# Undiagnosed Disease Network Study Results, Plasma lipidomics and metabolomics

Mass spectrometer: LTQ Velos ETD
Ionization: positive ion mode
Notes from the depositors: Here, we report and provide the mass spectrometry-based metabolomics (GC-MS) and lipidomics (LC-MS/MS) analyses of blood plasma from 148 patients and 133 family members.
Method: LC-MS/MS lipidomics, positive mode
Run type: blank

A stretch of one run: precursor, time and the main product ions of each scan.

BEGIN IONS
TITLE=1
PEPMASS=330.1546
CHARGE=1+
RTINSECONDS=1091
123.027 40
137.044 56
145.058 68
179.179 51
183.009 74
186.002 512
187.136 51
197.056 43
207.081 999
207.931 66
237.118 39
239.154 63
252.067 42
255.067 50
256.109 53
258.156 82
268.191 226
269.263 155
270.166 81
271.948 65
273.327 38
294.029 75
295.230 89
302.869 77
311.228 114
312.238 320
313.172 202
320.866 55
END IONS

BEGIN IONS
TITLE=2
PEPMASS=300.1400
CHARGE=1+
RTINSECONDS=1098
88.115 57
100.137 34
106.106 29
111.131 75
124.083 93
153.160 41
156.055 95
199.965 74
219.004 58
222.114 63
223.209 129
240.174 223
241.098 63
247.250 89
249.181 46
253.254 36
254.282 62
259.194 135
265.205 443
269.948 26
277.013 29
282.312 302
283.190 999
283.994 35
END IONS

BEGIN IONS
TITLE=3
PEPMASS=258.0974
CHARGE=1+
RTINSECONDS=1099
97.133 61
103.069 126
123.098 39
126.087 98
129.001 58
142.159 58
147.102 40
150.033 101
157.092 84
168.044 59
169.980 97
186.042 44
189.021 59
189.870 187
197.968 289
199.052 437
200.235 116
212.164 72
215.130 104
215.946 183
217.001 200
218.076 65
222.994 186
224.238 124
230.177 106
231.027 59
240.208 759
241.111 999
END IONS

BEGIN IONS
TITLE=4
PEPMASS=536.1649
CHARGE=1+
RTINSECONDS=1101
147.066 128
149.045 519
167.056 82
207.032 13
221.085 150
223.064 111
225.043 39
239.096 46
281.052 999
297.083 16
299.062 758
326.966 120
341.018 163
344.977 175
355.070 35
359.029 125
399.006 12
415.037 589
503.108 37
END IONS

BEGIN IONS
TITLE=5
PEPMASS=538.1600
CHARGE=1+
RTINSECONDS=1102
147.066 207
149.045 848
150.044 108
151.042 241
167.056 111
221.085 166
223.065 147
225.059 60
281.051 872
282.052 401
283.049 999
299.062 663
300.062 309
301.059 729
326.964 64
328.963 165
341.018 76
342.019 58
343.016 208
344.976 85
345.977 70
346.974 247
359.029 63
361.027 167
415.037 134
416.037 173
417.035 943
505.106 81
END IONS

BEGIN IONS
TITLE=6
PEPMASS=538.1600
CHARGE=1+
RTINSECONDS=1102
281.034 119
282.033 75
283.019 170
299.039 35
300.068 18
300.981 38
417.018 17
504.104 58
505.052 549
520.206 129
521.064 999
END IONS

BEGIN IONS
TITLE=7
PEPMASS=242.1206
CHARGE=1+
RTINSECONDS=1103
85.051 31
99.020 40
123.039 30
126.049 27
142.048 32
153.030 20
156.137 30
163.078 29
166.163 37
168.177 118
169.145 63
181.030 135
181.942 999
183.013 105
185.124 33
194.881 33
195.978 45
198.051 20
199.912 160
200.817 106
207.016 28
212.162 37
215.138 36
218.919 40
223.112 85
224.084 594
225.094 174
233.049 26
END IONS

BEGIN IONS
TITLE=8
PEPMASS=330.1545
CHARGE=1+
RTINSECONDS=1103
145.105 77
186.058 118
258.098 12
330.156 999
END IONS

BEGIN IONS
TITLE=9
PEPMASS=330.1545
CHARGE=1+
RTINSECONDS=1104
123.014 97
144.183 46
145.008 92
165.115 40
171.112 46
179.123 34
183.152 34
186.134 472
187.203 66
197.230 66
199.142 45
207.147 999
227.211 55
253.254 35
254.157 48
255.122 67
256.209 34
258.212 155
269.170 76
270.318 117
271.283 105
272.251 74
285.291 46
288.105 41
295.225 68
302.890 65
312.298 200
313.214 137
END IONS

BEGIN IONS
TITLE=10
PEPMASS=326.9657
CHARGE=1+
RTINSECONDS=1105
69.069 204
89.123 930
120.963 513
123.045 856
125.098 358
137.015 322
154.046 258
165.112 476
167.040 321
177.105 288
179.090 656
192.180 208
197.193 430
207.094 266
211.240 234
223.101 463
237.211 204
239.187 190
249.275 461
250.971 999
267.089 450
269.100 200
283.215 257
284.106 465
286.181 228
299.067 563
301.107 200
309.350 969
END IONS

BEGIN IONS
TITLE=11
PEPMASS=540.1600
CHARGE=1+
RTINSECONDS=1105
147.065 149
149.045 570
149.062 93
150.044 150
151.042 444
223.079 130
225.060 92
281.051 275
282.052 277
283.048 999
284.049 315
285.046 436
299.061 192
300.062 197
301.059 773
302.059 266
303.056 327
328.963 86
343.015 110
345.013 128
346.974 154
348.972 142
361.027 95
363.023 93
417.035 250
418.035 229
419.033 777
507.106 86
END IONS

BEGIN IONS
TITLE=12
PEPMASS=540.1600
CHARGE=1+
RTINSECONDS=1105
281.050 33
282.038 48
283.046 145
284.043 51
285.042 76
299.115 15
300.061 17
301.071 35
302.040 17
303.062 21
419.041 11
506.314 66
507.077 509
522.220 93
523.073 999
END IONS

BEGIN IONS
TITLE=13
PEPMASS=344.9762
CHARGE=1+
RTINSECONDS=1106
109.041 40
124.995 46
137.095 29
186.048 100
187.022 41
196.940 45
198.179 91
213.203 74
248.116 18
263.001 110
271.049 19
284.836 57
286.192 57
302.984 39
304.034 465
309.252 83
326.892 999
328.208 71
328.963 20
330.048 54
336.143 18
END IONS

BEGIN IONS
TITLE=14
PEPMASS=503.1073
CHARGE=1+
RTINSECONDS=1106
147.066 262
149.045 999
167.056 131
221.085 247
225.043 21
239.095 91
281.052 826
299.062 631
324.988 11
326.966 253
341.018 214
344.977 384
359.029 178
399.006 19
415.037 545
END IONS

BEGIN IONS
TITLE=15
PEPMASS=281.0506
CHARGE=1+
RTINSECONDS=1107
80.963 74
105.111 113
109.109 97
150.953 245
155.124 355
164.959 155
167.175 273
189.213 220
193.086 608
201.196 299
204.917 173
207.252 999
221.206 39
225.264 240
235.262 158
245.129 505
248.939 210
253.121 334
265.136 493
267.146 810
269.311 165
270.980 89
END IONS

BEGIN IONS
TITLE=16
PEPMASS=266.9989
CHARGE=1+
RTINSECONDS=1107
122.060 88
145.104 129
157.827 52
167.051 60
179.035 110
207.784 54
223.979 66
224.979 359
227.926 999
237.921 430
249.987 72
END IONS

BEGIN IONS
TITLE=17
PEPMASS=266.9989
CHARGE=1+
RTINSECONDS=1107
102.035 82
109.106 49
125.032 66
129.006 95
135.121 120
141.006 51
143.051 135
148.949 80
169.036 48
175.867 312
208.111 94
209.016 158
221.074 186
223.175 179
231.155 65
249.286 999
255.935 622
258.953 280
259.929 37
END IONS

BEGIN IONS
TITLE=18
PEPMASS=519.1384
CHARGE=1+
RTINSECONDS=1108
100.977 22
147.066 160
149.045 591
166.081 17
167.056 77
181.958 16
221.084 137
223.064 83
225.043 65
239.096 44
258.027 15
281.051 999
299.062 783
326.966 175
327.945 18
341.018 133
344.977 281
355.072 21
359.030 119
393.760 17
394.302 19
394.672 18
415.037 306
477.986 19
END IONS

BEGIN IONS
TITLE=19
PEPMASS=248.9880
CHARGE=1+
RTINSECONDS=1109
99.011 269
125.080 82
149.056 149
151.869 154
165.101 81
171.103 97
188.972 386
193.144 334
203.188 750
207.115 785
208.042 155
221.084 61
221.954 228
231.103 999
237.216 87
238.087 267
238.897 699
END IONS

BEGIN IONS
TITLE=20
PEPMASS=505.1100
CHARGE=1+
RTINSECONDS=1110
147.066 209
149.045 999
150.044 121
151.042 234
167.056 159
221.084 189
222.085 56
223.081 103
239.096 62
281.051 446
282.052 186
283.049 513
299.062 302
300.062 129
301.059 365
326.965 57
327.965 54
328.963 225
341.018 68
343.015 198
344.976 117
345.977 92
346.974 325
359.029 65
361.026 137
415.040 61
416.036 88
417.035 544
END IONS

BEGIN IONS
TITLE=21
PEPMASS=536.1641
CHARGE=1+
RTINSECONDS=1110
147.066 132
149.045 505
167.056 73
207.032 12
221.085 146
223.064 114
225.043 39
239.095 43
281.052 999
283.030 11
297.083 22
299.062 739
326.966 113
341.018 156
344.977 181
355.070 30
359.029 116
415.037 559
503.109 37
END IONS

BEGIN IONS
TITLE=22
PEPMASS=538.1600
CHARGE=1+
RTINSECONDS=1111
147.066 219
149.045 814
150.044 105
151.042 198
167.055 103
221.085 183
223.065 140
225.059 91
281.051 805
282.052 395
283.049 911
299.062 706
300.062 279
301.059 796
328.963 176
341.018 62
342.018 70
343.016 203
344.975 89
345.977 67
346.974 200
357.068 56
359.029 61
361.026 166
415.036 141
416.040 118
417.035 999
505.108 76
END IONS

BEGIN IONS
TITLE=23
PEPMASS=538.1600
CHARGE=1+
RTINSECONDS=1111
281.090 97
282.075 49
283.084 143
299.048 40
300.280 17
301.195 41
417.175 11
504.112 37
505.091 448
519.877 27
521.089 999
END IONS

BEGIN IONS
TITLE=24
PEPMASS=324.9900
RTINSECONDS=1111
309.962 7
310.940 5
324.987 999
END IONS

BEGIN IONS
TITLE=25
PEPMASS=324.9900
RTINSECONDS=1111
140.131 74
163.169 64
165.106 21
171.154 88
180.063 80
195.055 18
215.150 90
223.074 64
239.044 17
244.870 81
251.085 23
263.324 107
265.206 145
266.039 122
267.209 341
268.232 22
279.273 407
280.185 77
281.340 41
284.120 400
296.205 36
299.016 30
307.318 999
313.052 61
END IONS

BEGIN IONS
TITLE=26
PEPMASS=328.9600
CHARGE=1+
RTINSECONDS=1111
173.939 7
204.983 7
234.962 7
243.078 6
278.752 6
312.941 12
313.938 13
328.964 999
END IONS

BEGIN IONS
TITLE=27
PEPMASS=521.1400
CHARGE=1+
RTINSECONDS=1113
221.104 22
281.019 220
282.090 89
283.036 305
298.897 75
300.054 28
301.050 69
343.059 20
415.129 16
417.039 30
502.679 24
503.487 44
504.430 157
505.060 999
END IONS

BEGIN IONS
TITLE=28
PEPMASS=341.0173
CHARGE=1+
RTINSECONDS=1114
123.059 141
153.041 24
165.190 49
180.120 54
180.981 28
187.047 64
191.126 36
193.086 22
207.105 25
209.120 62
215.795 34
245.263 47
259.228 27
263.151 32
265.260 38
267.241 98
269.082 31
280.261 49
281.212 50
282.090 66
283.197 27
285.300 35
295.221 36
299.069 68
306.095 20
323.043 209
324.985 999
326.080 819
END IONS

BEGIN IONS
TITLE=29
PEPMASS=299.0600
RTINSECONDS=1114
91.968 164
109.042 167
113.920 507
131.931 431
138.076 203
227.926 999
237.868 183
237.921 405
244.025 207
264.165 199
END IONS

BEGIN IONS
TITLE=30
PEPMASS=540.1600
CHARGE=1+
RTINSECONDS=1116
147.065 122
149.045 622
149.062 116
150.044 187
151.042 442
223.080 126
281.051 266
282.052 270
283.049 999
284.049 401
285.046 459
299.061 230
300.062 206
301.059 825
302.060 297
303.057 351
328.965 89
330.961 120
343.015 118
344.016 100
345.015 111
346.974 154
347.975 92
348.973 137
361.029 100
417.037 288
418.034 244
419.033 775
END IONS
